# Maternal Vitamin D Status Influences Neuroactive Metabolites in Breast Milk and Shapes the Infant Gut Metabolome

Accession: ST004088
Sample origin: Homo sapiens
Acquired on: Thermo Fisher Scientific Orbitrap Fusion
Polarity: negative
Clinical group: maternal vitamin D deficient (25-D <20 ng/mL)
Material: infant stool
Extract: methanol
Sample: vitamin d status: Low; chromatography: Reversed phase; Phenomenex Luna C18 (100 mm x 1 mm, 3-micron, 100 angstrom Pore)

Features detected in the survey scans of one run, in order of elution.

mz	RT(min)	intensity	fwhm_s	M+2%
337.8620	35.30	2.7e4	10	-
145.9417	35.30	2.5e4	27	-
146.9233	35.30	4.8e4	6	-
362.9557	35.30	4.4e4	9	-
340.8590	35.31	2.7e4	17	-
626.2242	35.31	2.1e4	14	-
144.0666	35.32	4.6e4	4	-
148.9188	35.32	2.4e4	27	-
192.9288	35.34	7.4e4	33	-
117.0192	35.34	7.1e4	9	-
112.9855	35.34	5.6e4	3	-
146.9233	35.36	5.0e4	3	-
117.0192	35.38	7.3e4	2	-
318.9681	35.38	3.1e4	7	-
318.9893	35.38	3.0e4	31	-
112.9855	35.38	6.0e4	3	-
362.9826	35.38	5.2e4	13	-
455.2472	35.38	4.6e4	21	-
521.2216	35.38	3.2e4	19	-
418.9731	35.38	2.9e4	42	-
546.2816	35.38	2.1e4	20	-
362.9555	35.39	5.0e4	7	-
117.9286	35.39	4.2e4	10	-
177.0404	35.40	3.5e4	13	-
117.9286	35.42	4.6e4	4	-
115.9206	35.43	4.2e4	13	-
117.0192	35.44	8.9e4	4	-
114.9340	35.44	2.4e4	66	-
194.9243	35.46	2.9e4	34	-
158.0822	35.47	1.3e5	5	-
144.0666	35.47	6.5e4	8	-
472.2455	35.49	4.5e4	34	-
203.9367	35.49	4.4e4	96	-
117.0192	35.49	1.1e5	8	-
117.9286	35.49	4.7e4	62	-
412.1797	35.49	3.0e4	17	-
231.9317	35.50	8.3e4	87	-
144.0666	35.52	7.2e4	5	-
190.9284	35.53	6.2e4	6	-
318.9684	35.54	4.0e4	11	-
362.9480	35.54	2.4e4	9	-
467.2472	35.55	5.1e4	37	-
411.1845	35.56	6.5e4	33	-
499.3100	35.58	3.3e4	30	-
325.1839	35.58	2.7e4	32	-
364.9171	35.58	2.4e4	3	-
495.2786	35.58	2.4e4	48	-
361.0368	35.58	2.3e4	3	-
442.1903	35.59	1.4e5	20	-
453.2315	35.59	7.7e4	33	-
362.9558	35.59	7.1e4	17	-
146.9386	35.60	5.6e4	7	-
117.0192	35.61	9.5e4	3	-
485.2215	35.61	5.3e4	25	-
318.9905	35.61	4.2e4	50	-
362.9828	35.62	7.5e4	17	-
451.2159	35.65	8.7e4	44	-
145.0506	35.65	3.0e4	23	-
117.0192	35.66	1.1e5	6	-
112.9855	35.66	7.6e4	55	-
144.0666	35.68	7.2e4	9	-
177.0404	35.68	4.5e4	185	-
344.1565	35.69	9.0e4	37	-
362.9563	35.69	7.6e4	12	-
452.2193	35.69	2.5e4	43	-
488.2405	35.72	5.2e4	32	-
145.0506	35.73	3.1e4	3	-
344.6582	35.74	3.6e4	35	-
117.0192	35.76	9.0e4	2	-
362.9561	35.77	8.7e4	8	-
318.9683	35.77	4.7e4	20	-
192.9288	35.79	4.1e4	20	-
145.0506	35.80	3.5e4	6	-
146.9233	35.81	3.2e4	8	-
144.0666	35.82	7.1e4	9	-
218.9862	35.82	2.8e4	72	-
146.9386	35.84	1.2e5	16	-
174.9561	35.85	9.4e4	5	-
362.9826	35.86	6.5e4	7	-
117.0192	35.88	1.0e5	8	-
262.9761	35.89	2.4e4	67	-
514.2928	35.89	3.8e4	59	-
362.9562	35.90	7.3e4	17	-
296.9777	35.90	5.9e4	60	-
515.3049	35.90	5.0e4	60	-
318.9686	35.90	4.1e4	22	-
497.2943	35.90	3.5e4	48	-
117.0192	35.94	9.5e4	3	-
174.9561	35.94	8.3e4	3	-
362.9828	35.94	7.9e4	10	-
207.9312	35.95	1.1e5	13	-
338.8586	35.96	2.7e4	75	-
117.0192	35.98	1.0e5	4	-
514.2844	35.99	7.2e4	22	-
144.0666	35.99	7.0e4	3	-
511.2735	35.99	2.6e4	47	-
174.9561	36.02	8.0e4	10	-
144.0666	36.05	7.6e4	4	-
117.0192	36.05	9.6e4	3	-
362.9564	36.05	6.0e4	15	-
